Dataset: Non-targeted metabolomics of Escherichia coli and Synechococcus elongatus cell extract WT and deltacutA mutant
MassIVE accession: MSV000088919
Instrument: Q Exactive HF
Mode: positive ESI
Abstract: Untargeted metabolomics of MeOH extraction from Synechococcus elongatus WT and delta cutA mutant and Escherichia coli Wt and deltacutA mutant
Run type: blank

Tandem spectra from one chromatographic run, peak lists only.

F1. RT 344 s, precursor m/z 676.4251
{"mz": [57.071, 74.097, 82.093, 121.839, 122.894, 131.133, 160.077, 183.162, 185.159, 303.318, 599.015, 602.316], "intensity": [7, 100, 4, 4, 5, 5, 4, 11, 7, 6, 6, 5]}

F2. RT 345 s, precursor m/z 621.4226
{"mz": [74.097, 147.186, 183.162, 185.159, 243.907, 303.315], "intensity": [100, 9, 53, 12, 2, 2]}

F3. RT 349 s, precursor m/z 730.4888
{"mz": [74.097, 147.186, 147.850, 183.162, 185.159, 216.841, 292.227, 294.091, 299.196, 303.339, 401.290, 403.289, 507.031, 545.868], "intensity": [97, 13, 3, 100, 19, 19, 5, 3, 3, 4, 4, 4, 3, 3]}

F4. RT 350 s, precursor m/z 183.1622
{"mz": [57.071, 72.938, 74.097, 90.948, 96.938, 98.985, 102.948, 113.964, 131.974, 132.959, 141.958, 155.975, 158.977, 177.956], "intensity": [6, 6, 100, 3, 4, 3, 7, 11, 6, 3, 4, 17, 3, 7]}

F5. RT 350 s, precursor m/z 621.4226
{"mz": [61.066, 70.070, 74.097, 147.186, 183.162, 185.159, 191.229, 219.115, 303.326, 482.453], "intensity": [3, 2, 100, 9, 52, 11, 3, 9, 3, 3]}

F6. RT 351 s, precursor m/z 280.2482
{"mz": [56.384, 57.071, 57.382, 69.484, 71.554, 74.097, 79.259, 87.655, 90.357, 95.016, 148.593, 216.710, 216.735, 270.561], "intensity": [5, 5, 5, 4, 4, 100, 4, 4, 4, 5, 5, 10, 31, 4]}

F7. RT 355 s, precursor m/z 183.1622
{"mz": [57.071, 72.938, 74.097, 98.985, 102.949, 113.964, 114.948, 127.016, 131.974, 132.959, 141.958, 155.975, 159.969, 177.957], "intensity": [7, 5, 100, 9, 5, 11, 3, 3, 6, 3, 2, 15, 4, 9]}

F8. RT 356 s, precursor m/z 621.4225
{"mz": [74.097, 76.070, 147.186, 179.963, 183.162, 185.159, 303.337, 536.331], "intensity": [100, 3, 12, 3, 58, 16, 6, 2]}

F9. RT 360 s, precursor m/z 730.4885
{"mz": [74.097, 147.186, 183.162, 185.160, 292.228, 294.226, 303.326, 401.295, 420.346, 532.062, 591.043], "intensity": [91, 14, 100, 20, 4, 5, 4, 6, 3, 3, 3]}

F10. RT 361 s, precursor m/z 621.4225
{"mz": [68.071, 74.097, 118.876, 147.185, 183.162, 185.159, 212.794, 303.313, 303.348, 515.039], "intensity": [2, 100, 2, 9, 54, 13, 2, 5, 3, 2]}

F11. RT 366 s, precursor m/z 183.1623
{"mz": [57.071, 72.938, 74.097, 90.948, 96.938, 98.985, 102.948, 113.964, 131.975, 132.959, 141.958, 155.975, 159.969, 177.956], "intensity": [7, 6, 100, 3, 3, 5, 5, 14, 6, 3, 3, 18, 4, 7]}

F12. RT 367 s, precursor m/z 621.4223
{"mz": [74.097, 116.145, 147.186, 183.162, 185.159, 221.806, 222.020, 313.233, 348.225, 533.453, 537.749], "intensity": [100, 2, 12, 62, 15, 2, 5, 2, 2, 2, 2]}

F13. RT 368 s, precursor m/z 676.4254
{"mz": [57.071, 74.097, 77.925, 183.162, 185.159, 215.259, 303.324, 484.719], "intensity": [10, 100, 4, 16, 6, 4, 12, 5]}

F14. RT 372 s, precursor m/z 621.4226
{"mz": [74.097, 147.186, 183.162, 185.160, 303.326], "intensity": [100, 9, 56, 15, 5]}

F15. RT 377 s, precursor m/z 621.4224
{"mz": [74.097, 74.934, 95.093, 147.186, 183.162, 185.159, 222.846, 222.867, 355.859, 566.320], "intensity": [100, 2, 2, 9, 55, 14, 4, 3, 3, 3]}

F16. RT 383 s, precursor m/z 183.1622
{"mz": [57.071, 72.938, 74.097, 90.948, 96.938, 102.948, 113.964, 114.948, 131.974, 132.959, 141.959, 155.975, 159.970, 177.956], "intensity": [5, 4, 100, 2, 3, 5, 12, 2, 6, 4, 3, 16, 3, 8]}

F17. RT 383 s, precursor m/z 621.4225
{"mz": [74.097, 80.981, 129.882, 147.186, 183.162, 185.159, 217.266, 244.982, 303.310, 415.222, 548.000], "intensity": [100, 2, 2, 8, 51, 11, 13, 2, 2, 2, 3]}

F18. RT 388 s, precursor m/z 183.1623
{"mz": [57.071, 72.938, 74.097, 90.948, 96.938, 102.948, 113.964, 114.949, 131.974, 132.959, 141.959, 155.975, 159.969, 177.956], "intensity": [7, 6, 100, 2, 3, 7, 12, 3, 5, 4, 2, 15, 4, 10]}

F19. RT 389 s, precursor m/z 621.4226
{"mz": [65.092, 74.097, 147.185, 183.162, 185.159, 303.327], "intensity": [2, 100, 10, 64, 16, 7]}

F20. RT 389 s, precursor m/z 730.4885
{"mz": [74.097, 147.186, 183.162, 185.159, 217.982, 247.120, 427.369], "intensity": [99, 16, 100, 18, 11, 3, 3]}

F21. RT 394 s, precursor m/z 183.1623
{"mz": [57.071, 72.938, 74.097, 96.938, 102.949, 113.964, 114.948, 130.944, 131.974, 132.959, 141.959, 155.975, 159.969, 177.956], "intensity": [7, 6, 100, 3, 5, 12, 3, 2, 4, 3, 2, 17, 3, 10]}

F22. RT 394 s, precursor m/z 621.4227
{"mz": [66.966, 74.097, 89.060, 144.831, 147.185, 183.162, 185.159, 303.331, 341.353], "intensity": [3, 100, 3, 2, 11, 62, 16, 8, 2]}

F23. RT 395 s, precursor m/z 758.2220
{"mz": [73.047, 91.058, 149.045, 167.056, 225.043, 239.096, 281.053, 285.009, 299.061, 342.996, 344.976, 355.069, 359.029, 415.036], "intensity": [53, 78, 18, 80, 33, 40, 11, 17, 100, 11, 24, 19, 56, 16]}

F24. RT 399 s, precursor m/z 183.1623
{"mz": [57.071, 72.938, 74.097, 90.948, 96.938, 102.949, 113.964, 114.949, 131.974, 132.959, 141.959, 155.975, 159.969, 177.956], "intensity": [7, 5, 100, 3, 2, 7, 14, 2, 6, 5, 2, 17, 4, 8]}

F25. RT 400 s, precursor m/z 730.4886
{"mz": [74.097, 147.186, 183.162, 185.159, 287.294, 303.317, 303.352, 542.437, 578.388, 670.270], "intensity": [100, 10, 91, 20, 3, 7, 4, 4, 3, 3]}

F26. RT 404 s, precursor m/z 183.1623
{"mz": [56.943, 57.071, 72.938, 74.097, 84.938, 90.948, 102.949, 113.964, 131.974, 132.959, 141.959, 155.975, 159.969, 177.956], "intensity": [2, 6, 5, 100, 2, 2, 7, 13, 6, 5, 2, 16, 5, 8]}

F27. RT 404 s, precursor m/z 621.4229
{"mz": [55.960, 74.097, 82.074, 85.984, 89.061, 133.086, 147.186, 183.162, 185.159, 223.972, 227.128, 375.695, 509.027, 538.471], "intensity": [2, 100, 2, 2, 5, 4, 9, 56, 14, 3, 3, 2, 3, 2]}

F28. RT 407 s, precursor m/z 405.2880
{"mz": [66.994, 74.097, 183.162, 185.159, 217.752, 225.960, 303.335], "intensity": [3, 100, 4, 11, 12, 3, 5]}

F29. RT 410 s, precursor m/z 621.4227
{"mz": [57.070, 74.097, 127.979, 147.185, 180.119, 183.162, 185.160, 274.310, 291.716, 303.331], "intensity": [2, 100, 3, 14, 2, 54, 15, 2, 2, 3]}

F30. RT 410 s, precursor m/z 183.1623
{"mz": [57.071, 72.938, 74.097, 90.948, 96.938, 102.949, 113.964, 114.949, 131.975, 132.959, 141.959, 155.975, 159.969, 177.956], "intensity": [9, 7, 100, 2, 2, 6, 13, 3, 5, 4, 3, 17, 4, 7]}

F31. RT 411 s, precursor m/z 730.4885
{"mz": [54.951, 74.097, 89.082, 90.884, 105.127, 147.186, 183.162, 185.159, 292.230, 300.138, 401.293, 403.289, 701.301, 723.382], "intensity": [3, 87, 3, 3, 3, 19, 100, 19, 5, 3, 3, 4, 4, 3]}

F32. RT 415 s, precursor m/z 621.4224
{"mz": [74.097, 129.953, 145.887, 147.186, 183.162, 185.159, 216.746, 292.343, 303.336], "intensity": [100, 2, 3, 8, 50, 13, 12, 2, 3]}

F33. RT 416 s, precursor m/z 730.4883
{"mz": [74.097, 146.980, 147.185, 153.120, 183.162, 185.159, 292.230, 401.292, 403.290, 473.568, 668.873], "intensity": [100, 3, 17, 3, 85, 18, 7, 4, 4, 3, 3]}

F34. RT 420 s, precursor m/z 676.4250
{"mz": [57.070, 74.097, 109.097, 183.162, 185.159, 210.879, 223.974, 250.121], "intensity": [11, 100, 4, 15, 8, 4, 5, 4]}

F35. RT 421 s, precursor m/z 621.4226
{"mz": [74.097, 147.186, 183.162, 185.159, 303.319], "intensity": [100, 11, 57, 12, 3]}

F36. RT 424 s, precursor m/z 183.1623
{"mz": [57.071, 72.938, 74.097, 90.948, 96.938, 102.949, 113.964, 114.949, 131.974, 132.959, 141.959, 155.975, 159.969, 177.956], "intensity": [8, 6, 100, 3, 2, 7, 14, 3, 6, 4, 2, 15, 4, 8]}

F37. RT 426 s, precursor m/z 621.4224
{"mz": [74.097, 147.185, 183.162, 185.159, 242.010, 248.898, 303.332], "intensity": [100, 12, 60, 11, 2, 2, 3]}

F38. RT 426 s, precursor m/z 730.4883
{"mz": [74.097, 122.055, 138.049, 147.185, 183.162, 185.159, 224.215, 266.221, 292.227, 401.297, 403.290], "intensity": [100, 3, 3, 14, 92, 17, 3, 3, 7, 3, 4]}

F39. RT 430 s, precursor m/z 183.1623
{"mz": [57.071, 72.938, 74.097, 90.948, 96.938, 102.949, 113.964, 114.949, 131.974, 132.959, 141.959, 155.975, 159.968, 177.956], "intensity": [7, 5, 100, 4, 3, 6, 12, 2, 5, 4, 3, 18, 5, 8]}

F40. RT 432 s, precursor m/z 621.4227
{"mz": [69.948, 74.097, 89.060, 147.185, 167.972, 183.162, 185.159, 199.145], "intensity": [2, 100, 3, 9, 2, 50, 14, 2]}

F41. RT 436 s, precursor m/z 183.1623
{"mz": [57.070, 72.938, 74.097, 90.948, 96.938, 102.948, 113.964, 114.948, 131.974, 132.959, 141.958, 155.975, 159.969, 177.957], "intensity": [7, 5, 100, 2, 4, 7, 13, 2, 6, 3, 3, 15, 4, 9]}

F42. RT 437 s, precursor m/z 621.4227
{"mz": [65.983, 74.097, 111.919, 147.186, 183.162, 185.159, 242.266, 571.868, 574.328, 614.752], "intensity": [3, 100, 2, 9, 60, 15, 3, 3, 3, 2]}

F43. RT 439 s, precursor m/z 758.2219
{"mz": [73.047, 91.058, 149.045, 167.055, 217.973, 225.042, 239.095, 281.053, 285.009, 299.061, 344.975, 355.070, 359.028, 415.037], "intensity": [51, 72, 20, 63, 26, 30, 26, 11, 12, 100, 27, 17, 37, 14]}

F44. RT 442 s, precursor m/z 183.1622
{"mz": [57.071, 72.938, 74.097, 90.948, 96.938, 102.949, 113.964, 114.948, 131.974, 132.959, 141.959, 155.975, 159.969, 177.957], "intensity": [9, 5, 100, 3, 2, 7, 15, 3, 6, 4, 3, 19, 3, 8]}

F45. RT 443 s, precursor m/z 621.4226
{"mz": [74.097, 91.002, 120.849, 129.935, 147.186, 183.162, 185.159, 216.751, 303.330], "intensity": [100, 2, 3, 2, 8, 55, 15, 13, 5]}

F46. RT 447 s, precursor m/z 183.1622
{"mz": [57.070, 72.938, 74.097, 90.948, 96.938, 102.948, 113.964, 114.949, 131.974, 132.959, 141.959, 155.975, 159.970, 177.956], "intensity": [8, 7, 100, 3, 3, 7, 13, 4, 5, 3, 3, 17, 4, 10]}

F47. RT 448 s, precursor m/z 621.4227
{"mz": [58.916, 59.980, 70.990, 74.097, 87.086, 147.186, 153.093, 157.867, 183.162, 185.159, 287.734, 293.220, 355.160], "intensity": [2, 2, 2, 100, 2, 10, 2, 2, 47, 14, 2, 2, 3]}

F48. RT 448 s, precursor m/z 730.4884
{"mz": [51.039, 74.097, 75.947, 83.868, 147.185, 183.162, 185.159, 196.983, 212.932, 292.227, 321.885, 344.216, 464.159], "intensity": [3, 100, 3, 3, 15, 92, 22, 3, 3, 8, 3, 3, 3]}

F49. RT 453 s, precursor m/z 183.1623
{"mz": [57.071, 72.938, 74.097, 90.948, 96.938, 102.948, 113.964, 114.949, 131.974, 132.959, 141.958, 155.975, 159.969, 177.957], "intensity": [8, 5, 100, 3, 3, 6, 13, 2, 6, 5, 3, 15, 4, 7]}

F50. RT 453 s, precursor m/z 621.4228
{"mz": [74.097, 147.186, 183.162, 185.159, 257.779, 303.330], "intensity": [100, 8, 59, 14, 2, 4]}

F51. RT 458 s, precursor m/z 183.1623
{"mz": [56.943, 57.071, 72.938, 74.097, 96.938, 102.949, 113.964, 114.948, 131.974, 132.959, 141.958, 155.975, 159.970, 177.956], "intensity": [3, 10, 7, 100, 4, 7, 17, 4, 8, 4, 4, 19, 4, 10]}

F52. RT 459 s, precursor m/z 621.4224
{"mz": [74.097, 135.173, 147.185, 151.939, 183.162, 183.198, 185.159, 250.913, 303.337, 357.962], "intensity": [100, 2, 10, 2, 57, 2, 13, 2, 3, 2]}

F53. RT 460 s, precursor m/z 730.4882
{"mz": [52.959, 74.097, 147.186, 183.162, 185.160, 187.101, 187.975, 292.229, 401.291, 403.288, 404.813, 422.806, 602.089], "intensity": [3, 100, 12, 96, 19, 4, 4, 5, 4, 4, 3, 4, 3]}

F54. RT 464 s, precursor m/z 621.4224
{"mz": [74.097, 126.148, 133.100, 147.185, 183.162, 185.160, 283.835, 383.018, 539.757, 565.900], "intensity": [100, 2, 2, 11, 57, 15, 3, 2, 3, 2]}

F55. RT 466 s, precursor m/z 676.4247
{"mz": [57.071, 74.097, 183.162, 185.159, 222.072, 314.097, 480.330, 658.722], "intensity": [11, 100, 17, 7, 5, 5, 5, 6]}

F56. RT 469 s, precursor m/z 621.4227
{"mz": [60.934, 74.097, 147.186, 183.162, 185.159, 215.038, 219.122, 262.129], "intensity": [2, 100, 9, 59, 19, 2, 8, 2]}

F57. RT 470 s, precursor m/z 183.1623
{"mz": [57.071, 72.938, 74.097, 90.948, 96.938, 102.949, 113.964, 114.948, 131.975, 132.959, 141.959, 155.975, 159.969, 177.956], "intensity": [9, 5, 100, 2, 3, 6, 16, 2, 6, 4, 2, 16, 5, 8]}

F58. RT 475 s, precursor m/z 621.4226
{"mz": [74.097, 147.185, 183.162, 185.159, 219.103, 219.127, 442.691, 571.101], "intensity": [100, 12, 59, 14, 5, 5, 2, 2]}

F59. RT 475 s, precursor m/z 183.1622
{"mz": [57.071, 72.938, 74.097, 90.948, 96.938, 102.948, 113.964, 114.948, 131.974, 132.958, 141.959, 155.975, 159.969, 177.956], "intensity": [8, 6, 100, 3, 3, 8, 12, 3, 7, 3, 3, 16, 3, 9]}

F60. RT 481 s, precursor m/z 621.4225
{"mz": [74.097, 147.185, 183.162, 185.159, 227.130, 303.314], "intensity": [100, 10, 65, 12, 2, 2]}

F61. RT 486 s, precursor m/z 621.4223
{"mz": [74.097, 78.920, 110.927, 125.024, 138.852, 142.892, 147.185, 183.162, 185.159, 190.821, 217.013, 217.039, 525.925, 545.677], "intensity": [100, 2, 2, 3, 2, 2, 11, 61, 16, 2, 6, 9, 2, 3]}

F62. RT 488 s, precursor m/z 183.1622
{"mz": [57.071, 72.938, 74.097, 84.938, 90.948, 96.938, 102.948, 113.964, 131.974, 132.959, 141.959, 155.975, 159.969, 177.956], "intensity": [8, 6, 100, 2, 3, 3, 7, 16, 5, 4, 2, 16, 4, 8]}

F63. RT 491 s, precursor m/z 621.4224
{"mz": [74.097, 89.914, 147.185, 183.162, 185.159, 303.320], "intensity": [100, 2, 10, 48, 12, 4]}

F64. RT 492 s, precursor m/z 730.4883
{"mz": [74.097, 147.186, 160.806, 183.162, 185.159, 233.164, 292.228, 294.226, 303.345, 401.296, 403.292], "intensity": [100, 16, 3, 88, 16, 3, 5, 3, 5, 3, 3]}

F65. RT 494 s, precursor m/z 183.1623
{"mz": [57.071, 72.938, 74.097, 84.938, 90.948, 96.938, 102.948, 113.964, 114.948, 131.974, 132.959, 155.975, 159.969, 177.957], "intensity": [9, 6, 100, 2, 3, 3, 7, 14, 3, 6, 5, 15, 5, 8]}

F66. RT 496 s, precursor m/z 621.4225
{"mz": [74.097, 147.186, 183.162, 185.159, 208.051, 222.193, 448.385, 508.377], "intensity": [100, 13, 67, 17, 3, 4, 2, 2]}

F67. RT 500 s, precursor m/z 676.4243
{"mz": [57.071, 74.097, 89.889, 118.105, 165.923, 183.162, 185.159, 205.915, 315.953, 374.744, 378.813, 380.853, 489.876], "intensity": [7, 100, 8, 6, 7, 24, 13, 6, 6, 6, 6, 6, 6]}

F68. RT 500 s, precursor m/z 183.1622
{"mz": [57.071, 72.938, 74.097, 90.948, 96.938, 102.948, 113.964, 114.949, 131.974, 132.959, 141.959, 155.975, 159.970, 177.956], "intensity": [8, 6, 100, 3, 3, 7, 14, 2, 7, 4, 3, 16, 3, 10]}

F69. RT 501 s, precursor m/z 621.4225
{"mz": [71.942, 74.097, 75.078, 77.965, 147.186, 149.167, 169.896, 183.162, 185.159, 219.875, 500.738], "intensity": [2, 100, 2, 2, 13, 2, 2, 58, 16, 6, 2]}

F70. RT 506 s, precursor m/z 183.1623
{"mz": [57.071, 72.938, 74.097, 90.948, 96.938, 102.948, 113.964, 114.949, 131.974, 132.959, 137.965, 155.975, 159.970, 177.956], "intensity": [8, 5, 100, 2, 3, 6, 13, 3, 5, 4, 2, 19, 4, 9]}

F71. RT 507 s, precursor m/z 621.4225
{"mz": [74.097, 89.060, 147.186, 183.162, 185.159, 219.859, 273.181, 379.668, 610.453], "intensity": [100, 2, 11, 56, 14, 6, 2, 2, 2]}

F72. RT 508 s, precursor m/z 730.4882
{"mz": [74.097, 75.108, 101.141, 147.185, 183.162, 185.159, 240.840, 288.845, 292.227, 303.327, 403.288, 466.249, 601.154, 624.386], "intensity": [100, 3, 3, 15, 96, 18, 3, 3, 4, 7, 4, 3, 3, 3]}

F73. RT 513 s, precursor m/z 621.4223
{"mz": [74.097, 82.964, 89.060, 147.186, 183.162, 185.159, 219.857, 219.880, 275.060, 303.325, 361.388], "intensity": [100, 3, 4, 9, 57, 13, 6, 6, 3, 5, 3]}

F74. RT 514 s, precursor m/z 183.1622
{"mz": [57.071, 72.938, 74.097, 90.947, 96.938, 102.949, 113.964, 114.948, 131.975, 132.959, 155.975, 159.946, 159.969, 177.956], "intensity": [7, 6, 100, 2, 3, 5, 12, 2, 6, 3, 17, 2, 4, 9]}

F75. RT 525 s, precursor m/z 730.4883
{"mz": [57.071, 73.029, 74.097, 141.182, 147.186, 174.038, 183.162, 185.159, 292.230, 303.310, 303.922, 403.289, 483.720, 627.582], "intensity": [3, 4, 100, 3, 11, 3, 91, 18, 4, 6, 4, 4, 4, 3]}

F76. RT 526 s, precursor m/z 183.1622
{"mz": [57.071, 72.938, 74.097, 90.948, 96.938, 102.948, 113.964, 114.948, 131.974, 132.959, 141.959, 155.975, 159.969, 177.956], "intensity": [7, 5, 100, 2, 2, 6, 10, 2, 7, 4, 2, 15, 3, 7]}

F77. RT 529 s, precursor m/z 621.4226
{"mz": [59.034, 74.097, 89.060, 147.186, 183.162, 185.160, 207.774, 219.883, 223.006, 233.087, 261.934, 301.012, 303.331, 370.760], "intensity": [2, 100, 3, 9, 58, 14, 2, 7, 2, 3, 2, 3, 3, 3]}

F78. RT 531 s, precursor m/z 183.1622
{"mz": [57.071, 72.938, 74.097, 90.948, 96.938, 102.949, 113.964, 114.948, 131.974, 132.959, 141.958, 155.975, 159.970, 177.957], "intensity": [8, 6, 100, 3, 3, 7, 11, 3, 6, 5, 3, 16, 4, 8]}

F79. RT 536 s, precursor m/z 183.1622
{"mz": [57.071, 72.938, 74.097, 90.948, 96.938, 102.948, 113.964, 114.948, 131.974, 132.959, 141.958, 155.975, 159.968, 177.956], "intensity": [9, 6, 100, 3, 3, 7, 12, 3, 5, 4, 3, 17, 4, 10]}

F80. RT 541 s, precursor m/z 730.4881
{"mz": [74.097, 89.060, 147.185, 183.162, 185.159, 221.115, 221.168, 292.229, 294.224, 360.250, 401.296, 403.289, 639.533], "intensity": [100, 3, 15, 98, 18, 3, 6, 6, 4, 3, 6, 4, 4]}

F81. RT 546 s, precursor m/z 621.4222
{"mz": [52.950, 74.097, 89.061, 91.033, 147.184, 183.162, 185.159, 286.027, 576.213], "intensity": [2, 100, 4, 3, 11, 62, 14, 2, 3]}

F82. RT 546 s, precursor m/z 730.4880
{"mz": [74.097, 89.060, 119.953, 147.185, 165.208, 183.162, 185.160, 221.166, 292.227, 294.226, 378.848, 403.292, 489.330], "intensity": [100, 3, 3, 13, 3, 90, 25, 7, 6, 6, 4, 4, 3]}

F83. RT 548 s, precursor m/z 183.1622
{"mz": [57.070, 72.938, 74.097, 84.938, 96.938, 102.948, 113.964, 114.948, 131.974, 132.958, 141.958, 155.975, 159.969, 177.956], "intensity": [8, 5, 100, 3, 2, 6, 11, 2, 5, 3, 2, 17, 5, 10]}

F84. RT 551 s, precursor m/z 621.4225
{"mz": [73.029, 74.097, 75.956, 89.060, 124.886, 147.186, 183.162, 185.159, 236.299, 288.028, 291.749], "intensity": [3, 100, 3, 3, 3, 11, 61, 18, 3, 3, 3]}

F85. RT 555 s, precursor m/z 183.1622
{"mz": [57.070, 72.938, 74.097, 84.938, 96.938, 102.948, 113.964, 114.948, 131.975, 132.959, 141.959, 155.975, 159.969, 177.956], "intensity": [9, 5, 100, 2, 3, 8, 12, 3, 5, 4, 2, 18, 3, 9]}

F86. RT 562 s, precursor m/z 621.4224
{"mz": [74.097, 89.060, 97.860, 147.186, 183.162, 185.159, 303.311, 355.684, 524.439], "intensity": [100, 3, 2, 11, 52, 13, 3, 2, 2]}

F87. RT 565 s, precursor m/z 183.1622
{"mz": [57.071, 72.938, 74.097, 84.938, 90.948, 96.938, 102.949, 113.964, 114.948, 131.974, 132.959, 155.975, 159.969, 177.956], "intensity": [7, 5, 100, 2, 2, 2, 6, 11, 2, 4, 3, 13, 3, 8]}

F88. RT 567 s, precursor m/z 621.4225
{"mz": [74.097, 147.185, 183.162, 185.159], "intensity": [100, 10, 52, 14]}

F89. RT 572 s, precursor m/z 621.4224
{"mz": [64.930, 70.094, 74.097, 75.053, 89.060, 147.185, 183.162, 185.159, 216.753, 303.323], "intensity": [2, 2, 100, 2, 3, 10, 61, 13, 6, 4]}

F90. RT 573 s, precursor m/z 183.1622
{"mz": [57.071, 72.938, 74.097, 90.948, 96.938, 102.948, 113.964, 114.949, 131.974, 132.959, 155.975, 159.945, 159.969, 177.956], "intensity": [8, 4, 100, 2, 2, 6, 12, 2, 5, 4, 14, 2, 3, 9]}

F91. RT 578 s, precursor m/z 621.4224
{"mz": [65.919, 73.029, 74.097, 89.060, 147.186, 183.162, 185.159, 405.968, 417.089], "intensity": [2, 2, 100, 3, 12, 55, 12, 3, 2]}
